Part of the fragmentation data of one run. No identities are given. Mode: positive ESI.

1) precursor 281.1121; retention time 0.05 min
mz <- c(89.0611, 107.0704, 147.0566, 149.0250, 175.0525, 193.0628, 193.0969, 219.0798, 220.0826, 237.0866)
intensity <- c(326, 262, 57, 39, 132, 38, 286, 999, 142, 431)

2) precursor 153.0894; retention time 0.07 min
mz <- c(83.0617, 94.0530, 110.0715, 111.0805, 124.0869, 126.0424, 153.0900)
intensity <- c(34, 61, 999, 125, 32, 92, 67)

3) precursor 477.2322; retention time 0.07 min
mz <- c(111.0452, 129.0565, 155.0702, 173.0830, 192.1034, 215.1901, 217.1099, 254.2375, 389.1851, 477.2389)
intensity <- c(180, 44, 999, 264, 39, 43, 210, 48, 71, 171)

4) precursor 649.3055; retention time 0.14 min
mz <- c(83.0503, 111.0456, 155.0701, 156.0755, 173.0805, 217.1102, 649.3048)
intensity <- c(36, 130, 999, 74, 195, 259, 213)

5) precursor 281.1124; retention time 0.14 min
mz <- c(76.8859, 89.0611, 107.0719, 147.0567, 153.9416, 175.0517, 193.1000, 219.0762, 220.0612, 220.0825, 237.0906, 238.0936, 260.8197, 277.2036)
intensity <- c(34, 354, 301, 60, 32, 118, 301, 999, 32, 157, 419, 42, 34, 32)

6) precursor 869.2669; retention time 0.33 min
mz <- c(114.0915, 158.1174, 201.9364, 289.2118, 290.2151, 347.0950, 365.1052, 407.1015, 527.1578, 528.1614, 529.1622)
intensity <- c(66, 217, 36, 372, 96, 37, 61, 41, 999, 230, 37)

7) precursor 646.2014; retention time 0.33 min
mz <- c(114.0916, 142.0264, 143.0304, 158.1175, 202.1438, 289.2119, 290.2152, 527.1555)
intensity <- c(134, 999, 33, 192, 31, 234, 35, 87)

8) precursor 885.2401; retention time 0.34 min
mz <- c(114.0916, 158.1174, 159.1229, 176.1286, 201.9364, 202.1470, 289.1816, 289.2117, 290.2154, 381.0852, 423.0896, 543.1318, 544.1354, 545.1307)
intensity <- c(276, 705, 49, 76, 64, 54, 50, 846, 140, 47, 70, 999, 261, 83)

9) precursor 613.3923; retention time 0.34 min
mz <- c(114.0915, 158.1174, 159.1208, 289.2117, 290.2148)
intensity <- c(265, 848, 71, 999, 151)

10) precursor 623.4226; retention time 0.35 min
mz <- c(114.0915, 158.1174, 159.1208, 289.2117, 290.2148)
intensity <- c(192, 660, 60, 999, 180)

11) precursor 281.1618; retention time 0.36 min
mz <- c(114.0915, 115.0948, 158.1174, 245.1857, 246.1889)
intensity <- c(527, 33, 136, 999, 138)

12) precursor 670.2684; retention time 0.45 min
mz <- c(97.0298, 112.0521, 149.0709, 150.0763, 152.0566, 166.0974, 167.1015)
intensity <- c(33, 141, 830, 70, 467, 999, 91)

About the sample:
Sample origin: Homo sapiens
Instrument: Q Exactive
Preparation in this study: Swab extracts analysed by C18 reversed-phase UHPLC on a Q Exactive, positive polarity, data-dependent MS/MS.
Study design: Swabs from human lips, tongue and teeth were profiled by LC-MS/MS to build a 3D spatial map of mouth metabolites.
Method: C18 RP-UHPLC, Q Exactive, positive mode
Material: mouth swab
Study: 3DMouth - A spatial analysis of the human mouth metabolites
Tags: Human, Swab, Mouth, Teeth
